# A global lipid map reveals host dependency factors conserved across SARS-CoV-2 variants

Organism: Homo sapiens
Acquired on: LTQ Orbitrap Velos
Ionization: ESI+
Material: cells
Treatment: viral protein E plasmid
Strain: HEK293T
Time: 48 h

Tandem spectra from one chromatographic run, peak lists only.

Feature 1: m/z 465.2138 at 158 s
strong (>30%): 447.2073 448.4241 457.1635 383.2994
medium (5-30%): 453.3834 391.4447 377.4171 423.1737 351.0760 398.2245

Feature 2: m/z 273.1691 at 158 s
strong (>30%): 212.2043 255.2100
medium (5-30%): 141.1426 135.1427 227.2652 213.2360 214.2451 129.1266 189.2176
weak (<5%): 99.1087

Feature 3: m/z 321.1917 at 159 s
strong (>30%): 239.2135 303.0576 247.2249 233.1870
medium (5-30%): 207.1602 218.7740 275.1088 304.2194 189.1737 163.1226

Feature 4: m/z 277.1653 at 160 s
strong (>30%): 259.2589 173.0815 235.1196 142.0594 245.0988 234.1499 209.1783
medium (5-30%): 233.2702 160.0395 165.1591

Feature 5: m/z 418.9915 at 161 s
strong (>30%): 186.9967 104.9930
medium (5-30%): 172.9809 269.0006 254.9845 90.9772

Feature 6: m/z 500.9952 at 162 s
strong (>30%): 186.9968 104.9930 269.0005
medium (5-30%): 254.9849 172.9810
weak (<5%): 90.9772

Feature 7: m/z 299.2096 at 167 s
strong (>30%): 198.1268
medium (5-30%): 267.2193 256.2462 155.1707 282.3023 268.1705 281.1832 184.1617
weak (<5%): 255.0761 199.0636

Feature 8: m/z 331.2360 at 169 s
strong (>30%): 185.0932
medium (5-30%): 199.1404 187.1460 256.2216
weak (<5%): 116.0739 313.2940 270.2214 299.1565 253.0852

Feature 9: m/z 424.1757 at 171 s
strong (>30%): 406.3076 236.2089 407.3218 415.0932 135.1220 392.8956
medium (5-30%): 408.2990 381.3335 357.0546 239.1821

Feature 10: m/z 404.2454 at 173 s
strong (>30%): 386.7524 173.1479 135.0042
medium (5-30%): 209.1272 237.1337 236.1119 340.9581 395.3716 95.0768 369.2175

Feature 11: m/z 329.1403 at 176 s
strong (>30%): 287.1901 268.3205
medium (5-30%): 311.3485 237.1982 193.1576 251.0671 297.1985 252.9974 269.2440
weak (<5%): 255.2946

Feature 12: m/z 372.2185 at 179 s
strong (>30%): 354.3402 302.2643 355.3183 330.2596
medium (5-30%): 363.9881 356.2331 343.1081 242.1075 147.1029 290.2175
